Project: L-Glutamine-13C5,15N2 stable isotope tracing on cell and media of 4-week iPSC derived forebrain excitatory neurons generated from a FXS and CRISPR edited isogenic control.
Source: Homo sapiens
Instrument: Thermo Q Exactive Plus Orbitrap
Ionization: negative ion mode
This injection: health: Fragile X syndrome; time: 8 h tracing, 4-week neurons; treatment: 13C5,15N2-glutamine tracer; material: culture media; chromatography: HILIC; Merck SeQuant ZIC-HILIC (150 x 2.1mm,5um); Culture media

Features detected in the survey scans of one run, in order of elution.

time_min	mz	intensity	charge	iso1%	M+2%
12.69	117.928	1.3e5	-	-	-
12.71	116.927	6.9e5	-	-	-
12.74	94.003	6.5e5	-	-	-
12.74	76.003	3.9e5	-	-	-
12.74	228.089	3.8e5	1	6	3
12.74	230.105	2.6e5	-	-	-
12.74	255.100	2.4e5	1	7	6
12.74	226.073	2.3e5	1	5	-
12.74	229.084	2.3e5	1	4	-
12.74	232.084	2.2e5	1	5	5
12.74	239.105	2.0e5	-	-	-
12.74	237.089	2.0e5	1	6	6
12.74	230.068	1.8e5	-	-	-
12.74	234.100	1.6e5	-	-	-
12.74	223.074	1.5e5	-	-	-
12.74	224.094	1.5e5	-	-	-
12.74	257.116	1.3e5	-	-	-
12.74	259.095	1.3e5	-	-	-
12.74	273.111	1.3e5	-	-	-
12.74	227.069	1.2e5	-	-	-
12.74	282.111	1.2e5	-	-	-
12.74	251.105	1.2e5	1	7	-
12.74	229.073	1.2e5	-	-	-
12.74	221.068	1.1e5	-	-	-
12.74	252.100	1.1e5	-	-	-
12.74	231.100	1.0e5	-	-	-
12.74	281.116	1.0e5	-	-	-
12.76	115.014	2.6e5	-	-	-
12.76	126.055	1.9e5	-	-	-
12.76	240.871	1.2e5	-	-	-
12.76	129.029	1.1e5	-	-	-
12.76	72.992	1.1e5	-	-	-
12.76	118.950	1.1e5	-	-	-
12.79	158.054	1.6e5	-	-	-
12.79	197.058	1.5e5	-	-	-
12.79	186.067	1.5e5	-	-	-
12.79	201.089	1.4e5	-	-	-
12.79	158.126	1.0e5	-	-	-
12.79	241.084	2.4e5	-	-	-
12.79	253.084	1.6e5	-	-	-
12.79	264.101	1.0e5	-	-	-
12.79	239.069	9.7e4	-	-	-
12.81	225.089	3.3e5	1	17	-
12.81	155.035	3.0e5	-	-	-
12.81	243.100	2.6e5	1	6	-
12.81	244.084	2.2e5	-	-	-
12.81	240.089	2.2e5	-	-	-
12.81	246.100	1.8e5	-	-	-
12.81	220.084	1.7e5	-	-	-
12.81	227.105	1.5e5	-	-	-
12.81	258.100	1.3e5	-	-	-
12.81	231.089	1.3e5	-	-	-
12.81	271.095	1.3e5	-	-	-
12.81	269.116	1.2e5	-	-	-
12.81	285.111	1.2e5	-	-	-
12.81	238.073	1.1e5	-	-	-
12.81	254.105	1.1e5	-	-	-
12.81	227.094	1.1e5	-	-	-
12.81	176.941	1.1e5	-	-	-
12.81	242.068	1.1e5	-	-	-
12.81	249.089	1.0e5	-	-	-
12.81	256.084	1.0e5	-	-	-
12.86	117.019	5.7e5	-	-	-
12.86	220.084	1.6e5	-	-	-
12.86	223.074	1.5e5	-	-	-
12.86	271.095	1.4e5	-	-	-
12.86	139.061	1.3e5	-	-	-
12.86	227.105	1.3e5	-	-	-
12.86	294.111	1.1e5	-	-	-
12.86	222.078	1.1e5	-	-	-
12.88	178.073	1.4e5	-	-	-
12.91	117.019	2.9e5	-	-	-
12.91	257.116	1.3e5	-	-	-
12.96	109.003	1.1e5	-	-	-
12.96	101.034	1.0e5	-	-	-
12.98	117.020	3.0e5	-	-	-
12.98	229.084	2.2e5	1	3	-
12.98	255.100	2.2e5	-	-	-
12.98	244.084	1.8e5	-	-	-
12.98	253.084	1.6e5	-	-	-
12.98	224.094	1.5e5	-	-	-
12.98	84.027	1.5e5	-	-	-
12.98	119.035	1.4e5	-	-	-
12.98	164.065	1.3e5	-	-	-
12.98	369.198	1.2e5	-	-	-
12.98	108.032	1.2e5	-	-	-
12.98	213.186	1.2e5	-	-	-
12.98	124.014	1.1e5	-	-	-
12.98	216.052	9.9e4	-	-	-
12.98	140.034	9.8e4	-	-	-
13.00	76.987	2.1e5	-	-	-
13.00	293.064	2.0e5	-	-	-
13.03	131.081	8.0e5	-	-	-
13.03	195.086	3.3e5	-	-	-
13.05	228.089	4.3e5	-	-	-
13.05	179.124	3.5e5	-	-	-
13.05	241.084	2.5e5	-	-	-
13.05	237.089	2.1e5	1	5	-
13.05	239.105	1.7e5	-	-	-
13.05	230.068	1.6e5	-	-	-
